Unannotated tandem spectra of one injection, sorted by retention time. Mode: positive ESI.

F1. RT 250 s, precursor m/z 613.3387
m/z 317.0654 (41) / 613.3393 (1000).

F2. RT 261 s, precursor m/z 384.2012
m/z 177.1077 (212) / 381.6921 (207) / 384.2012 (1000).

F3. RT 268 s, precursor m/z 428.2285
m/z 133.0851 (77) / 177.1112 (80) / 426.2161 (55) / 428.2285 (1000).

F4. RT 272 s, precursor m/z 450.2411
m/z 144.0788 (49) / 240.0894 (54) / 447.2386 (41) / 447.7382 (56) / 450.2404 (1000).

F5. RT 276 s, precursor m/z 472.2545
m/z 133.0850 (72) / 144.0761 (62) / 166.0894 (58) / 177.1064 (94) / 469.2416 (66) / 469.7498 (63) / 472.2535 (1000).

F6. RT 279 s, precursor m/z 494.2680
m/z 177.1103 (66) / 491.2666 (74) / 491.7748 (73) / 492.7671 (54) / 494.2671 (1000).

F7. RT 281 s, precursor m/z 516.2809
m/z 133.0838 (56) / 144.0753 (47) / 166.0898 (45) / 177.1116 (45) / 221.1416 (29) / 491.7539 (33) / 513.2698 (61) / 513.7775 (52) / 514.2808 (44) / 516.2814 (1000).

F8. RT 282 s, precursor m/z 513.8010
m/z 133.0854 (1000) / 144.0766 (443) / 166.0874 (323) / 177.1125 (504) / 218.0904 (292).

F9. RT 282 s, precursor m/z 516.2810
m/z 144.0754 (71) / 177.1103 (75) / 513.2771 (52) / 513.7762 (71) / 516.2805 (1000).

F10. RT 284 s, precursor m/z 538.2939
m/z 133.0864 (47) / 144.0738 (44) / 166.0870 (40) / 221.1338 (39) / 535.2804 (63) / 535.7867 (61) / 536.2765 (31) / 538.2928 (1000).

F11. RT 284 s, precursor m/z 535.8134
m/z 133.0851 (653) / 144.0767 (1000) / 174.0710 (552) / 177.1107 (815) / 188.0988 (458) / 221.1347 (518).

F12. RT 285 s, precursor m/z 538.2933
m/z 133.0855 (147) / 144.0755 (68) / 535.2817 (55) / 535.7859 (59) / 538.2953 (1000).

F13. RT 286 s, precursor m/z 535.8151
m/z 133.0870 (649) / 144.0760 (1000) / 166.0918 (721).

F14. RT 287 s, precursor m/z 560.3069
m/z 133.0847 (49) / 177.1097 (61) / 188.0993 (44) / 221.1361 (26) / 557.2966 (41) / 557.7969 (42) / 558.3045 (31) / 560.3080 (1000).

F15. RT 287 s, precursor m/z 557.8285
m/z 133.0847 (809) / 144.0753 (747) / 166.0889 (1000) / 177.1088 (566) / 188.0983 (397).

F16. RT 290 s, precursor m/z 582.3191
m/z 133.0863 (70) / 144.0781 (64) / 166.0890 (72) / 177.1101 (54) / 582.3223 (1000).

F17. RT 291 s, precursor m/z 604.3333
m/z 122.0657 (29) / 133.0836 (54) / 144.0755 (85) / 166.0866 (29) / 177.1133 (52) / 601.3248 (65) / 601.8382 (71) / 602.3279 (47) / 604.3346 (1000).

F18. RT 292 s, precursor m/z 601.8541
m/z 133.0857 (1000) / 144.0749 (586) / 166.0906 (664) / 177.1093 (668).

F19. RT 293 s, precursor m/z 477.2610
m/z 127.0346 (59) / 215.0929 (30) / 287.1425 (34) / 419.2244 (34) / 477.2639 (1000).

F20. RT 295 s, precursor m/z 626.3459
m/z 133.0848 (82) / 144.0745 (60) / 177.1080 (55) / 623.3384 (59) / 624.3497 (65) / 626.3456 (1000).

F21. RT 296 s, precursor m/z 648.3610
m/z 133.0867 (39) / 144.0773 (69) / 166.0895 (68) / 177.1122 (63) / 221.1335 (48) / 645.3466 (30) / 648.3598 (1000).

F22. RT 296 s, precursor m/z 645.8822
m/z 133.0846 (1000) / 144.0756 (733) / 177.1112 (854).

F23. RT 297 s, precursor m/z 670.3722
m/z 133.0845 (107) / 144.0728 (63) / 166.0890 (45) / 177.1089 (88) / 667.3698 (171) / 670.3727 (1000).

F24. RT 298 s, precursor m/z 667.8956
m/z 133.0864 (411) / 144.0774 (955) / 166.0877 (530) / 177.1097 (1000) / 178.1143 (530) / 188.0993 (533) / 254.1391 (334) / 265.1637 (519).

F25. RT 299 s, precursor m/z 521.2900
m/z 171.0647 (25) / 243.1225 (35) / 331.1666 (25) / 463.2514 (36) / 521.2902 (1000).

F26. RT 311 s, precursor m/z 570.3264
m/z 133.0852 (837) / 134.0905 (243) / 144.0757 (1000) / 166.0884 (356) / 177.1118 (762) / 188.0995 (449) / 199.0933 (171) / 210.1120 (335) / 232.1285 (265) / 254.1392 (241) / 419.2249 (204) / 555.2958 (235).

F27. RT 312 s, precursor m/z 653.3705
m/z 595.3371 (46) / 653.3719 (1000).

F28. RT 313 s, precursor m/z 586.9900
m/z 133.0865 (146) / 137.0466 (65) / 144.0753 (253) / 166.0899 (92) / 177.1075 (216) / 188.0994 (147) / 210.1150 (61) / 221.1375 (59) / 243.1170 (53) / 254.1408 (55) / 438.2418 (79) / 569.9730 (76) / 584.6503 (245) / 584.9814 (143) / 585.3109 (188) / 586.9919 (1000).

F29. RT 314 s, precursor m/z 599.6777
m/z 102.0712 (165) / 111.0415 (146) / 133.0854 (585) / 139.0310 (181) / 144.0765 (1000) / 145.0177 (140) / 162.0413 (247) / 166.0886 (648) / 177.1106 (463) / 188.1007 (453) / 196.0803 (151) / 210.1116 (146) / 221.1369 (238) / 254.1364 (174) / 435.2215 (167) / 585.3145 (203).

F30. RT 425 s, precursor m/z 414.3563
m/z 99.0462 (220) / 107.0832 (50) / 109.1013 (141) / 119.0866 (229) / 123.1178 (83) / 127.1090 (65) / 133.0998 (123) / 135.0787 (68) / 135.1150 (60) / 147.1154 (70) / 161.1287 (58) / 245.2231 (114) / 263.2347 (139) / 264.2367 (82) / 307.2599 (1000) / 308.2620 (200) / 325.2704 (131) / 414.3516 (551).

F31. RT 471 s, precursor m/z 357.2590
m/z 130.0474 (90) / 148.0582 (128) / 282.2757 (77) / 357.2583 (1000).

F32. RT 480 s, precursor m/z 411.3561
m/z 97.0655 (27) / 124.0753 (124) / 125.0603 (340) / 126.0642 (29) / 142.0856 (61) / 152.0691 (338) / 153.0538 (973) / 154.0567 (144) / 169.0957 (78) / 170.0797 (1000) / 171.0818 (151) / 187.1058 (64) / 188.1090 (22) / 281.2181 (62) / 282.2040 (101) / 299.2308 (85) / 300.2339 (25).

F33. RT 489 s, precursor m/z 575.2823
m/z 133.0867 (57) / 455.3332 (157) / 495.3241 (70) / 575.2812 (1000).

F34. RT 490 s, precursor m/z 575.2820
m/z 133.0861 (57) / 149.0220 (69) / 455.3303 (66) / 495.3339 (49) / 575.2815 (1000).

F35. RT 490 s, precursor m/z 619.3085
m/z 499.3607 (52) / 500.3611 (23) / 539.3482 (20) / 619.3085 (1000).

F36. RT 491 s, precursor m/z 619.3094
m/z 265.1661 (13) / 499.3604 (105) / 500.3587 (26) / 515.3685 (13) / 539.3492 (14) / 617.3737 (21) / 619.3088 (1000).

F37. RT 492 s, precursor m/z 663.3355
m/z 543.3816 (40) / 563.4017 (26) / 663.3342 (1000).

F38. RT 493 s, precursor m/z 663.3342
m/z 543.3795 (46) / 660.3981 (27) / 663.3353 (1000).

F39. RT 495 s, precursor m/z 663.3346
m/z 177.1104 (54) / 663.3326 (1000).

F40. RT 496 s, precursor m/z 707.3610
m/z 587.4235 (55) / 605.4194 (74) / 606.4222 (45) / 607.4279 (70) / 707.3621 (1000).

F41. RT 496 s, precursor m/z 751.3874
m/z 283.2628 (50) / 631.4412 (48) / 649.4521 (55) / 651.4459 (88) / 751.3864 (1000).

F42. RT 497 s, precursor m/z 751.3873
m/z 649.4454 (51) / 650.4400 (76) / 751.3858 (1000).

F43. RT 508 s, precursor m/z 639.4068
m/z 637.3094 (43) / 639.4090 (1000).

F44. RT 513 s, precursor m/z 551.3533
m/z 465.2258 (32) / 551.3525 (1000).

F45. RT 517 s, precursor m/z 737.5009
m/z 737.4990 (1000).

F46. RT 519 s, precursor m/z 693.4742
m/z 693.3163 (16) / 693.4737 (1000).

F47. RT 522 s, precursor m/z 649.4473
m/z 133.0851 (25) / 649.4472 (1000).

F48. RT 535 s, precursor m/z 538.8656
m/z 125.0982 (35) / 215.1256 (979) / 283.2613 (1000) / 284.2607 (45) / 340.3152 (56).

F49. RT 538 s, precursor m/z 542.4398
m/z 97.1023 (36) / 125.0973 (32) / 215.1252 (913) / 216.1298 (114) / 283.2595 (1000) / 284.2636 (241) / 285.2641 (46) / 542.4388 (289).

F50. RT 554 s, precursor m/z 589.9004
m/z 133.0837 (1000) / 144.0773 (919) / 166.0894 (744) / 177.1119 (863) / 221.1329 (530) / 333.1811 (457) / 377.2098 (639) / 419.2224 (248).

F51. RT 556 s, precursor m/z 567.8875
m/z 117.0903 (307) / 133.0867 (652) / 144.0745 (383) / 155.0977 (283) / 166.0896 (334) / 177.1110 (1000) / 188.1003 (250) / 221.1408 (358) / 333.1848 (495) / 377.2116 (294) / 378.2137 (188) / 421.2352 (226) / 463.2415 (175).

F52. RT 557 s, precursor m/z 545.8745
m/z 102.0691 (219) / 133.0845 (1000) / 144.0761 (726) / 166.0867 (557) / 177.1101 (676) / 188.1011 (575) / 221.1376 (290) / 289.1619 (285) / 333.1848 (532) / 377.2102 (552) / 413.2810 (313) / 419.2278 (329) / 525.2885 (331).

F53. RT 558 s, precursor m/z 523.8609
m/z 117.0902 (366) / 124.0791 (248) / 133.0845 (1000) / 144.0746 (435) / 166.0881 (333) / 177.1115 (777) / 188.1017 (410) / 199.1324 (250) / 221.1357 (350) / 283.2613 (489) / 289.1589 (297) / 333.1861 (407) / 349.1824 (212) / 375.1954 (218) / 377.2157 (455) / 385.2476 (240) / 443.2876 (212) / 457.3201 (204).

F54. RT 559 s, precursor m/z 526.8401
m/z 133.0864 (167) / 144.0749 (133) / 166.0852 (97) / 177.1088 (162) / 199.1317 (204) / 200.1352 (103) / 283.1760 (89) / 283.2597 (493) / 284.2665 (98) / 333.1867 (200) / 377.2078 (106) / 523.8414 (86) / 525.2960 (91) / 526.8393 (1000).

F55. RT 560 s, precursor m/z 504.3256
m/z 133.0867 (54) / 144.0770 (108) / 166.0866 (31) / 177.1110 (51) / 188.0990 (44) / 221.1334 (58) / 287.1490 (27) / 333.1855 (42) / 399.2697 (40) / 479.2433 (32) / 501.3168 (38) / 501.3697 (58) / 501.8262 (51) / 504.3241 (1000).

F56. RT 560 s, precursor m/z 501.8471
m/z 102.0698 (306) / 115.9651 (225) / 133.0861 (1000) / 144.0759 (514) / 155.0999 (207) / 166.0879 (201) / 177.1109 (879) / 188.1005 (201) / 221.1355 (380) / 289.1576 (276) / 333.1842 (367) / 375.1950 (233) / 377.2101 (215) / 385.2549 (180) / 421.2330 (335).

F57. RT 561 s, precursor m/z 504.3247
m/z 133.0851 (62) / 144.0760 (71) / 166.0883 (66) / 177.1097 (69) / 188.1013 (32) / 221.1365 (41) / 333.1861 (64) / 377.2129 (63) / 501.3673 (52) / 501.8293 (35) / 504.3257 (1000).

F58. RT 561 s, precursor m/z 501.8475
m/z 133.0853 (1000) / 144.0759 (523) / 166.0910 (317) / 177.1121 (356) / 289.1550 (306) / 331.1753 (217) / 333.1873 (644) / 375.1971 (285) / 377.2127 (448) / 499.3446 (258).

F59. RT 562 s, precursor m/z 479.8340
m/z 133.0860 (1000) / 144.0766 (490) / 155.0968 (238) / 166.0859 (450) / 177.1121 (650) / 217.1011 (173) / 221.1354 (182) / 261.1311 (214) / 289.1588 (393) / 331.1700 (261) / 333.1868 (271) / 377.2101 (569) / 391.1823 (236) / 393.2047 (204) / 428.3119 (184) / 429.2688 (200) / 443.2895 (174) / 457.3249 (193).

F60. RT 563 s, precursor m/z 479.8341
m/z 124.0812 (256) / 133.0845 (1000) / 144.0754 (660) / 166.0893 (254) / 177.1104 (565) / 188.0981 (353) / 221.1385 (260) / 289.1613 (634) / 333.1841 (413) / 377.2129 (622) / 421.2360 (273) / 437.2318 (428) / 438.2282 (252).

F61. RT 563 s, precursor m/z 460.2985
m/z 133.0854 (51) / 289.1599 (69) / 460.2977 (1000).

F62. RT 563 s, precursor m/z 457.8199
m/z 133.0849 (1000) / 144.0741 (945) / 166.0897 (625) / 177.1119 (593) / 221.1405 (383) / 277.0967 (330) / 333.1863 (421) / 377.2128 (617).

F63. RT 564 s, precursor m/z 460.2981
m/z 133.0846 (116) / 166.0884 (72) / 177.1130 (172) / 221.1373 (73) / 289.1591 (69) / 333.1901 (63) / 377.2084 (67) / 393.2065 (69) / 437.2288 (94) / 460.2957 (1000).

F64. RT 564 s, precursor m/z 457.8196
m/z 144.0761 (1000) / 177.1145 (637) / 289.1507 (487) / 377.2122 (686).

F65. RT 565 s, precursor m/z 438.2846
m/z 438.2817 (1000).

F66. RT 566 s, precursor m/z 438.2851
m/z 437.2288 (161) / 438.2839 (1000).

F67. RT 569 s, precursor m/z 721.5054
m/z 283.2627 (166) / 721.5038 (1000).

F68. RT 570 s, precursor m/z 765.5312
m/z 311.2924 (29) / 765.5338 (1000).

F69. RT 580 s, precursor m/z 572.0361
m/z 133.0844 (134) / 144.0734 (155) / 166.0888 (134) / 177.1080 (206) / 188.1030 (89) / 210.1166 (66) / 215.1257 (729) / 216.1295 (172) / 221.1416 (54) / 289.1585 (62) / 290.1651 (52) / 311.2910 (1000) / 312.2944 (238) / 313.2961 (64) / 333.1832 (131) / 419.2206 (97) / 569.3223 (83) / 570.4689 (424).

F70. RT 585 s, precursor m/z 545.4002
m/z 544.0126 (48) / 545.4006 (1000).

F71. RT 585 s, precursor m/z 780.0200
m/z 117.0917 (272) / 133.0858 (784) / 144.0761 (700) / 155.0945 (158) / 166.0891 (820) / 177.1117 (1000) / 188.1006 (476) / 199.1235 (154) / 221.1361 (302) / 232.1272 (239) / 265.1610 (184) / 289.1608 (411) / 298.1661 (265) / 375.1980 (288) / 377.2070 (192) / 419.2210 (160) / 745.4114 (158).

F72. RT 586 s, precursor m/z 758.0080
m/z 133.0855 (1000) / 144.0754 (544) / 146.0917 (108) / 155.0995 (161) / 166.0866 (381) / 175.0971 (121) / 177.1111 (659) / 188.1030 (314) / 210.1123 (436) / 221.1366 (439) / 225.2554 (166) / 243.1489 (179) / 254.1395 (106) / 276.1546 (111) / 289.1565 (390) / 333.1868 (210) / 463.2492 (148) / 701.3912 (116).

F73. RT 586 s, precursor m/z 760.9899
m/z 111.1214 (15) / 133.0856 (105) / 144.0763 (81) / 166.0885 (86) / 177.1103 (95) / 188.0990 (72) / 199.0903 (16) / 210.1120 (37) / 221.1359 (28) / 232.1286 (24) / 254.1417 (18) / 265.1683 (15) / 289.1565 (17) / 333.1843 (44) / 745.4175 (17) / 757.9705 (24) / 758.5084 (25) / 760.9866 (1000).

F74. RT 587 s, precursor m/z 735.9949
m/z 133.0853 (1000) / 144.0762 (534) / 155.0980 (424) / 166.0882 (571) / 177.1102 (896) / 188.1010 (255) / 210.1142 (228) / 221.1337 (407) / 225.2556 (250) / 232.1279 (265) / 265.1632 (181) / 289.1599 (263) / 309.1896 (135) / 333.1862 (235) / 375.1952 (164) / 377.2042 (159) / 419.2207 (154) / 735.9915 (155).

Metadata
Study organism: Homo sapiens
Acquired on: maXis
Material: child mattress dust
Health: no asthma
Data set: Mattress Dust
